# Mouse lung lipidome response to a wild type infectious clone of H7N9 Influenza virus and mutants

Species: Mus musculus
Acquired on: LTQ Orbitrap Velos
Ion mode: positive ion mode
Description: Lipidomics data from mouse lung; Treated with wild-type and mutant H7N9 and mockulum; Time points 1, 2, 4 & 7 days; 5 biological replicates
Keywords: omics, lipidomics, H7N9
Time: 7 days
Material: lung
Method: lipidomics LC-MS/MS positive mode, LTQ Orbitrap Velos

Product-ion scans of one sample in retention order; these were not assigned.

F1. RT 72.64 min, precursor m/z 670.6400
Mass,relative abundance
653.729,44
652.554,100
635.899,9
635.024,9
612.420,21
607.495,9
594.509,9
551.829,8
425.445,8
414.200,8
397.371,8
371.435,30
370.374,38
369.243,15

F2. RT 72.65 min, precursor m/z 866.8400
Mass,relative abundance
849.809,53
848.781,61
807.757,40
681.773,15
621.697,14
610.808,26
607.686,19
593.645,85
579.611,30
567.641,15
566.639,21
565.553,100
551.699,15
537.636,31

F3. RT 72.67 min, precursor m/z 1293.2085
Mass,relative abundance
1276.072,26
1275.463,100
1240.397,15
1233.619,17
1232.887,14
1165.504,12
1161.238,19
1101.752,14
1085.083,11
1041.702,14
993.172,21
956.062,14
854.240,12
811.033,23

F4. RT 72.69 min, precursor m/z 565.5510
Mass,relative abundance
548.595,30
547.528,100
371.123,31
325.319,32
309.290,76
297.310,23
281.352,95
263.323,27
253.286,43
225.188,32
197.126,16
155.199,28
141.154,32
127.109,34

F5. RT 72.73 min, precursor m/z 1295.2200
Mass,relative abundance
1278.319,20
1277.503,100
1276.816,25
1236.597,9
1235.239,15
1211.315,20
1097.291,10
1082.952,11
1076.043,9
1043.881,29
1038.826,11
1021.409,13
607.099,10
570.683,9

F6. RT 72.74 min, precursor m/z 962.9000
Mass,relative abundance
945.965,74
689.714,74
688.740,49
663.701,100
662.693,92
661.715,52
660.704,27
607.634,22
606.631,27
605.664,20
604.619,11
579.612,52
578.603,63
577.596,25

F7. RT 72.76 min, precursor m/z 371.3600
Mass,relative abundance
355.081,76
328.953,100
288.225,41
274.202,43
260.190,48
259.147,42
258.175,55
245.167,35
244.160,72
243.164,32
234.191,38
216.111,40
204.107,36
149.066,30

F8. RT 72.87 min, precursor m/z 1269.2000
Mass,relative abundance
1252.275,16
1251.312,100
1250.412,31
1240.304,17
1233.460,19
1209.355,35
1178.304,11
1012.967,11
1011.956,15
900.166,10
803.972,10
667.764,10
655.976,11
614.534,14

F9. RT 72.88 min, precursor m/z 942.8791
Mass,relative abundance
925.945,61
925.017,100
924.385,20
911.043,9
901.120,8
898.187,8
883.006,19
685.862,9
659.596,8
658.754,23
657.631,26
641.628,13
630.687,15
600.734,9

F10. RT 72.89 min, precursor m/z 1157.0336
Mass,relative abundance
1140.085,28
1139.215,24
1138.284,9
1122.004,5
885.882,5
883.849,89
859.862,18
857.816,100
855.801,43
605.727,9
603.578,88
601.664,49
577.652,30
575.676,27

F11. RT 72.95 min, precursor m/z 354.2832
Mass,relative abundance
337.282,34
267.030,2
175.100,72
103.072,100

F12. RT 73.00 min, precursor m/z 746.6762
Mass,relative abundance
605.548,2
184.072,100
100.111,4

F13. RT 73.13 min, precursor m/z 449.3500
Mass,relative abundance
433.098,43
432.346,10
431.382,68
309.181,40
308.192,27
291.160,100
290.154,87
289.089,36
143.136,12
142.119,63
141.084,80
100.099,11
99.076,20
85.113,29

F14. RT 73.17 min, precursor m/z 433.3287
Mass,relative abundance
415.401,14
322.861,27
320.867,34
318.931,4
307.154,20
293.143,29
289.071,100
275.054,97
210.960,3
148.923,16
141.074,57
127.037,54
99.134,11
85.107,28

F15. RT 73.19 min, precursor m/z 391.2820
Mass,relative abundance
373.274,10
279.111,100
260.980,22
233.028,2
166.931,19
148.956,97
113.046,34

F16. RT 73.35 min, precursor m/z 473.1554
Mass,relative abundance
417.220,4
361.154,10
319.103,3
305.092,6
263.044,2
237.082,8
195.035,100
134.978,5
123.116,2
116.967,57
103.075,8
100.111,5

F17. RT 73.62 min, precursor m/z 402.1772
Mass,relative abundance
385.157,100
384.319,42
383.378,15
367.197,7
366.312,10
365.358,7
357.244,17
342.279,7
339.257,13
325.171,6
297.087,4
295.100,3
283.293,3
100.059,16

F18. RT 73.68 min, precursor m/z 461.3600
Mass,relative abundance
443.491,19
442.707,3
405.274,6
387.282,3
321.300,25
307.145,38
303.079,77
289.054,100
155.098,53
148.963,10
141.028,64
113.123,6
99.085,34
85.072,28

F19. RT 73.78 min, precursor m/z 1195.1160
Mass,relative abundance
1178.258,100
1177.269,18
1176.282,9
1135.274,5
1082.204,4
1028.130,4
1022.089,6
885.917,5
823.895,4
817.891,3
749.815,5
681.790,5
645.649,4
327.335,4

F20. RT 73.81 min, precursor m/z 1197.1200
Mass,relative abundance
1180.200,100
1179.278,65
1178.628,27
1136.387,6
1098.204,5
1030.235,5
1024.203,7
956.158,5
940.977,6
939.893,10
893.101,6
757.380,6
646.782,6
396.468,5

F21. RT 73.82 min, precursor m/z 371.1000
Mass,relative abundance
310.995,5
285.008,11
268.948,9
195.035,100
192.896,3
184.855,3
162.135,2
161.131,4
149.044,4
147.116,3
135.116,3
118.983,3
116.967,35
109.101,2

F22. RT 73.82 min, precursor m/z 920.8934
Mass,relative abundance
719.847,6
700.607,8
610.921,7
556.842,6
378.465,6
266.815,5
184.072,100
150.895,5
100.944,7
95.087,5

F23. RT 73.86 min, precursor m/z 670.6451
Mass,relative abundance
653.528,52
652.659,100
635.581,9
625.537,13
612.447,16
611.495,8
610.529,9
553.478,8
535.528,7
523.469,8
483.472,7
482.440,9
414.349,8
397.321,7

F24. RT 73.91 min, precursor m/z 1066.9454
Mass,relative abundance
1050.120,100
1049.327,92
1048.406,26
1007.056,11
953.334,9
765.767,15
745.721,33
739.762,7
719.912,8
717.765,16
691.744,8
681.714,11
653.756,21
597.573,8

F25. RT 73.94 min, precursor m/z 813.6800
Mass,relative abundance
796.732,5
795.825,52
795.020,8
778.689,3
777.870,2
767.964,2
755.675,2
753.668,4
673.578,2
628.600,18
627.763,2
183.976,100

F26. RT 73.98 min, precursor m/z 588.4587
Mass,relative abundance
571.483,42
570.514,100
569.902,12
553.434,14
552.547,10
546.338,8
530.450,19
528.489,12
525.421,15
514.537,11
500.433,9
471.433,9
447.423,10
141.994,29

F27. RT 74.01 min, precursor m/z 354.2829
Mass,relative abundance
337.260,32
336.393,8
266.983,3
175.073,70
103.093,100

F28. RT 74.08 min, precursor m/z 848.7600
Mass,relative abundance
831.898,18
830.978,3
603.615,12
577.584,42
576.343,5
575.566,100
551.588,33
550.509,2
549.567,48
547.547,2

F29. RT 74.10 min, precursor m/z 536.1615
Mass,relative abundance
415.034,46
359.026,16
344.974,23
341.016,10
326.964,6
299.060,100
281.050,77
239.093,6
223.062,10
221.083,12
167.054,12
149.044,58
147.065,4
100.112,13

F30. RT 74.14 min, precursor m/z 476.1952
Mass,relative abundance
459.165,100
458.544,16
457.492,4
443.129,8
420.296,3
369.076,30
295.048,5
221.026,8

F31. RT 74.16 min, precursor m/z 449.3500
Mass,relative abundance
433.174,36
432.505,13
431.440,78
413.446,13
309.208,40
308.203,30
291.178,98
290.200,100
289.107,38
143.107,15
142.092,70
141.086,79
100.092,14
99.106,21

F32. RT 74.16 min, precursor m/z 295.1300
Mass,relative abundance
277.209,3
227.021,5
225.042,100
209.010,6
207.031,9
180.915,2
178.972,5
149.132,4
123.080,2
109.101,2

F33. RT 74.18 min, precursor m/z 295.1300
Mass,relative abundance
278.080,3
277.235,37
259.203,5
253.187,3
237.040,14
235.116,6
225.027,9
208.992,4
207.057,100
179.154,3
149.081,3
137.062,2
123.055,4

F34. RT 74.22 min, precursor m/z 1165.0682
Mass,relative abundance
1148.219,66
1147.232,100
1146.210,52
1130.366,10
1129.074,11
1121.343,17
1119.206,9
1109.231,15
1108.071,13
1107.202,16
1105.128,20
1077.561,13
1062.570,11
773.530,11

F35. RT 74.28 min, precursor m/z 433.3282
Mass,relative abundance
415.387,19
345.246,4
322.934,27
320.930,38
319.025,5
307.206,25
293.156,31
289.155,85
275.123,100
210.923,4
149.079,21
141.062,66
127.098,61
85.109,31

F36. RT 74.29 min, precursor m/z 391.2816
Mass,relative abundance
373.346,12
279.128,100
261.112,19
233.245,2
166.977,18
148.995,95
113.084,32

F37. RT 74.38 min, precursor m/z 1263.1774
Mass,relative abundance
1246.378,100
1245.428,17
1164.442,4
1090.098,10
1008.590,5
960.140,7
954.187,5
885.907,7
817.786,6
749.845,9
619.564,5
613.810,5
543.508,5
341.388,5

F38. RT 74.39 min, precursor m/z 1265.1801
Mass,relative abundance
1248.318,100
1247.540,20
1246.663,8
1229.438,3
1207.315,3
1205.560,4
1166.313,3
1092.211,4
962.155,3
887.938,3
819.608,3
668.620,4
341.314,5
299.312,3

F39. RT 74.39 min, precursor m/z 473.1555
Mass,relative abundance
417.217,4
361.157,4
237.082,25
195.035,100
134.978,2
116.967,25
103.075,4
100.112,2

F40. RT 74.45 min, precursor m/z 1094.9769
Mass,relative abundance
1078.157,45
1077.205,100
1076.221,24
1058.984,5
1037.203,8
1035.102,7
1020.906,6
970.040,5
907.137,4
890.097,5
843.040,6
840.035,4
831.616,5
773.896,22

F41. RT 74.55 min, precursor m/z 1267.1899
Mass,relative abundance
1250.372,100
1249.202,56
1223.839,10
1222.529,16
1208.567,9
1207.396,19
1182.265,8
1180.359,8
1093.000,8
1025.197,10
775.661,12
603.690,8
522.589,7
323.290,7

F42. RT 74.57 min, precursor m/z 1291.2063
Mass,relative abundance
1275.422,14
1274.409,100
1273.453,17
1248.370,9
1246.720,7
1234.395,5
1233.278,7
1232.385,22
1231.329,8
1166.832,6
1122.452,8
950.332,7
948.886,7
938.984,8

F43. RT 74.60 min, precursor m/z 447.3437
Mass,relative abundance
431.096,8
307.132,33
289.022,100
148.946,5
141.030,69
99.089,12

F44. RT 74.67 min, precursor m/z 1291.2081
Mass,relative abundance
1274.514,22
1273.464,100
1272.512,20
1255.341,22
1234.380,10
1231.513,51
1219.400,11
1203.185,14
1014.909,8
1002.696,8
988.793,11
977.999,10
686.626,11
530.467,8

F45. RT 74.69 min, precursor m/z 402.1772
Mass,relative abundance
385.198,100
384.422,54
383.324,27
369.123,4
367.233,8
366.287,7
365.351,10
357.236,18
356.433,4
344.215,6
342.229,5
339.251,8
325.253,5
295.054,6

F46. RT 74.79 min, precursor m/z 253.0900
Mass,relative abundance
236.128,4
235.167,61
225.174,6
217.177,10
211.010,100
210.206,4
207.175,6
197.149,4
195.025,14
193.089,14
189.216,2
175.157,3
169.014,9
123.078,4

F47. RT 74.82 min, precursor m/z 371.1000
Mass,relative abundance
355.068,22
353.042,4
329.006,11
310.995,10
301.057,2
285.008,19
268.948,8
266.997,3
195.035,100
192.897,2
159.014,3
149.044,5
116.967,14

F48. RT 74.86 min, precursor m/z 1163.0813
Mass,relative abundance
1145.266,5
918.079,6
890.797,2
889.923,87
863.049,3
861.872,100

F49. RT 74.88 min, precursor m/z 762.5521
Mass,relative abundance
745.928,7
744.795,9
743.940,4
664.531,2
663.523,100
607.433,10
577.679,6
185.071,2
184.015,39

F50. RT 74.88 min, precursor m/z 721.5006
Mass,relative abundance
664.398,4
661.425,4
625.178,3
500.422,3
429.133,2
390.747,3
262.846,2
255.158,2
217.229,3
185.076,14
184.072,100
176.119,2
124.999,4
100.111,7

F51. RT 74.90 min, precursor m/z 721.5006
Mass,relative abundance
704.685,28
703.746,100
703.127,47
685.660,20
665.451,20
664.561,15
663.527,25
661.474,82
623.713,16
591.530,14
551.482,16
537.479,14
475.480,12
184.044,54

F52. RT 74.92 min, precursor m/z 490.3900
Mass,relative abundance
481.353,10
473.394,59
472.414,100
471.470,13
455.382,20
445.343,48
444.360,8
434.358,8
431.427,8
430.688,13
427.361,15
402.254,13
391.327,77
360.189,6

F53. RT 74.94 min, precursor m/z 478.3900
Mass,relative abundance
461.233,95
445.181,8
443.416,3
433.999,5
433.364,100
432.420,6
418.396,4
379.337,3
371.138,25
370.253,3
369.096,2
297.163,3
223.084,3
221.151,4

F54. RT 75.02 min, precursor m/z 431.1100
Mass,relative abundance
361.024,15
360.027,3
359.025,3
343.013,9
316.924,3
210.949,9
208.952,16
151.041,3
149.044,6
100.111,2
98.984,100

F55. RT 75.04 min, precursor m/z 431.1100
Mass,relative abundance
414.406,5
413.289,22
412.251,6
371.266,4
343.038,62
342.052,12
341.027,10
320.932,100
319.927,4
318.936,54
237.050,57
210.976,5
208.906,12
100.118,4

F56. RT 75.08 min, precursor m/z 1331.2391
Mass,relative abundance
1316.140,6
1315.336,100
1314.471,10
1233.292,10
1219.296,4
1159.203,5
1097.172,6
1091.145,6
1055.021,4
1023.090,7
823.451,4
756.729,5
645.800,4
531.486,5

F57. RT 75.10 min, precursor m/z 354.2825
Mass,relative abundance
337.240,30
336.411,6
175.045,72
103.074,100

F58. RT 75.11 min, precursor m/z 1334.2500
Mass,relative abundance
1317.382,100
1316.499,17
1315.672,14
1274.206,6
1247.292,4
1235.266,4
1221.393,3
957.106,3
944.929,4
750.882,4
737.711,5
681.308,3
545.809,4
472.531,3

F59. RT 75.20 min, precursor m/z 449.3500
Mass,relative abundance
433.174,32
432.445,16
431.386,82
389.252,12
309.195,34
308.193,26
291.152,100
290.233,96
289.291,41
143.060,19
142.111,75
141.066,77
99.113,16
85.105,27

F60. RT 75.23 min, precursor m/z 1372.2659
Mass,relative abundance
1355.446,100
1328.543,11
1258.584,7
1201.427,15
1198.279,7
1183.873,15
1173.485,13
1163.049,13
1074.124,9
1031.279,8
991.350,9
894.934,8
877.732,16
350.300,8

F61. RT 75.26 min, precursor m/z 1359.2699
Mass,relative abundance
1342.462,100
1317.850,24
1315.369,40
1302.782,25
1300.431,31
1298.611,56
1288.623,28
1286.280,16
1284.382,28
1272.386,37
1260.350,21
1164.977,14
1149.955,23
543.177,18

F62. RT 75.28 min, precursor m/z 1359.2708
Mass,relative abundance
1356.426,8
1341.339,100
1339.757,14
1281.657,10
1253.700,14
1229.324,12
1188.859,17
1058.396,11
958.776,13
690.782,23
649.690,13
452.410,6
431.094,11
387.285,6

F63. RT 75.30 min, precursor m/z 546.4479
Mass,relative abundance
530.338,2
529.431,30
528.302,13
488.117,4
468.414,2
447.324,100
446.100,4

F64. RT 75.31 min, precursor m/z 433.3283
Mass,relative abundance
416.350,4
415.397,21
345.195,5
322.942,29
320.926,40
318.971,7
307.174,33
293.149,28
289.116,93
275.098,100
208.941,4
148.965,19
141.068,60
127.080,57

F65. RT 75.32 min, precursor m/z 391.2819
Mass,relative abundance
374.338,3
373.443,11
279.746,4
279.122,96
261.105,22
233.193,2
167.012,21
149.011,100
113.087,34

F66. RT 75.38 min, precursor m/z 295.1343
Mass,relative abundance
278.177,3
277.212,36
259.203,6
253.226,2
249.213,4
237.080,20
235.101,6
225.022,7
208.960,5
207.021,100
179.065,2
149.170,3
137.115,3

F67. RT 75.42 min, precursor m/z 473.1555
Mass,relative abundance
417.217,7
361.156,5
237.082,28
195.035,100
134.978,3
116.967,24
103.075,5
100.112,4

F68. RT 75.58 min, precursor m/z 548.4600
Mass,relative abundance
531.400,53
530.479,100
529.550,9
513.399,13
512.347,9
493.217,12
490.314,9
488.397,24
475.455,18
449.327,52
448.170,25
418.331,12
306.177,11
305.229,12

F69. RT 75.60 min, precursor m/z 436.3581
Mass,relative abundance
419.285,10
418.375,25
417.477,4
401.340,3
400.252,3
391.310,100
390.463,4
378.365,2
376.292,4
337.290,3
324.985,4
323.993,3
322.971,4
100.100,69

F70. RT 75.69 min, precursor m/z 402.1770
Mass,relative abundance
384.329,7
383.328,8
365.317,5
175.110,4
173.096,2
137.132,4
123.116,3
123.080,2
101.058,2
100.112,100
97.064,3
95.085,3

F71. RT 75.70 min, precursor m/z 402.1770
Mass,relative abundance
385.185,100
384.359,40
383.371,23
367.282,7
366.449,12
365.375,8
357.259,12
344.302,4
342.181,6
339.299,6
321.240,3
295.171,3
272.242,3
100.074,37

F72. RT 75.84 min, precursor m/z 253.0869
Mass,relative abundance
235.165,4
227.038,7
225.059,7
211.030,17
195.035,6
168.983,100
150.973,5
132.962,23
126.936,14
123.080,4
116.967,8
109.101,4
108.926,68
100.112,7

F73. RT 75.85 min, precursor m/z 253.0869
Mass,relative abundance
236.063,4
235.150,53
225.150,7
217.153,12
211.009,100
210.210,3
207.194,8
197.138,4
195.033,19
192.988,14
179.181,3
175.080,3
169.048,8
151.070,4

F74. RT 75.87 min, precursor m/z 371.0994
Mass,relative abundance
355.068,11
329.006,4
310.995,6
301.057,3
285.008,21
268.948,8
266.998,3
195.035,100
192.896,3
159.014,3
151.041,2
149.044,6
118.983,3
116.967,23

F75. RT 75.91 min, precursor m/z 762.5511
Mass,relative abundance
607.388,7
551.325,11
495.263,7
185.076,3
184.072,100
124.999,3
100.112,67

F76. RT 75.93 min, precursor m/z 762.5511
Mass,relative abundance
745.656,4
744.833,6
744.075,4
664.586,2
663.498,100
607.424,8
577.644,3
183.979,27

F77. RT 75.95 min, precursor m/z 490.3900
Mass,relative abundance
473.423,37
472.555,92
471.681,9
455.320,17
454.513,8
445.429,44
444.488,8
432.449,15
431.304,8
430.396,17
427.343,9
391.242,100
373.279,7
140.826,8

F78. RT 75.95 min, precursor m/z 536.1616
Mass,relative abundance
415.034,16
359.027,14
344.974,37
341.015,8
326.963,11
299.060,100
281.049,81
239.093,6
225.042,10
223.062,8
221.083,13
167.054,16
149.044,71
100.112,14

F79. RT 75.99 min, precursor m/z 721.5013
Mass,relative abundance
704.632,23
703.665,100
702.872,20
685.768,10
679.713,8
675.714,8
664.864,10
663.586,13
661.399,63
633.487,14
591.432,8
533.396,10
185.098,9
183.998,50

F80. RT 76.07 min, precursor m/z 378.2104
Mass,relative abundance
361.276,45
360.293,100
359.309,17
343.321,12
333.312,14
318.318,13
290.259,6
289.306,5
141.060,7
123.130,11
115.064,7
111.058,6
101.127,7
99.093,15

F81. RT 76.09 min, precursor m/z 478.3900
Mass,relative abundance
461.265,99
459.674,5
445.120,5
443.463,3
434.300,3
433.355,100
420.331,3
418.412,4
415.152,3
379.240,4
371.159,22
370.163,3
369.177,4
223.166,3

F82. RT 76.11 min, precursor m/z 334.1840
Mass,relative abundance
317.164,100
316.261,70
299.177,22
274.223,17
171.099,32
169.068,40
149.012,25
123.002,20
115.073,21
113.043,28
109.107,23
101.114,37
99.067,16
97.123,41

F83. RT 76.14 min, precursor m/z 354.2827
Mass,relative abundance
337.253,30
336.417,8
267.036,2
175.057,72
103.073,100

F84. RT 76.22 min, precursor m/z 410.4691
Mass,relative abundance
393.289,49
392.295,100
375.391,12
374.315,14
369.164,8
365.300,13
364.316,8
352.270,6
350.323,23
280.107,6
217.030,21
164.157,6
123.065,7
100.132,21

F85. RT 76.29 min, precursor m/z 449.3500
Mass,relative abundance
433.105,37
432.312,17
431.368,85
389.338,13
309.191,34
308.188,27
291.148,100
290.142,97
289.098,38
143.059,17
142.063,59
141.021,67
99.110,18
85.118,26

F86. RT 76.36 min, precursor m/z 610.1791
Mass,relative abundance
418.993,9
415.034,8
400.982,13
355.068,100
344.974,7
299.060,22
285.008,37
283.262,6
281.050,17
266.997,6
239.093,16
221.083,30
149.044,20
100.112,7

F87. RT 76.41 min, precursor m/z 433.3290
Mass,relative abundance
416.275,8
415.393,14
322.917,28
320.935,38
318.985,7
307.192,28
293.167,28
289.091,93
275.124,100
149.026,19
141.071,57
127.094,56
99.058,13
85.112,30

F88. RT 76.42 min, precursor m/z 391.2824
Mass,relative abundance
374.192,3
373.298,11
279.716,7
279.111,100
261.005,22
233.217,2
166.951,24
148.957,99
113.079,34

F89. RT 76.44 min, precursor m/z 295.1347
Mass,relative abundance
277.179,38
267.222,2
259.224,4
253.145,2
249.112,3
237.045,26
235.155,5
225.018,8
208.946,5
206.946,100
179.122,2
165.132,2
149.122,3
123.143,3

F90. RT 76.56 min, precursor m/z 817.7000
Mass,relative abundance
800.733,5
799.800,41
799.019,7
782.851,2
781.859,3
759.622,3
757.782,5
742.994,2
687.513,2
677.739,3
632.613,3
185.923,5
184.979,17
183.992,100

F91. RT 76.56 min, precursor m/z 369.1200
Mass,relative abundance
369.122,5
327.077,14
299.060,46
281.050,34
225.042,5
167.054,22
161.132,4
149.044,100
147.116,4
147.065,7
135.116,3
109.101,4
106.086,5
95.085,3
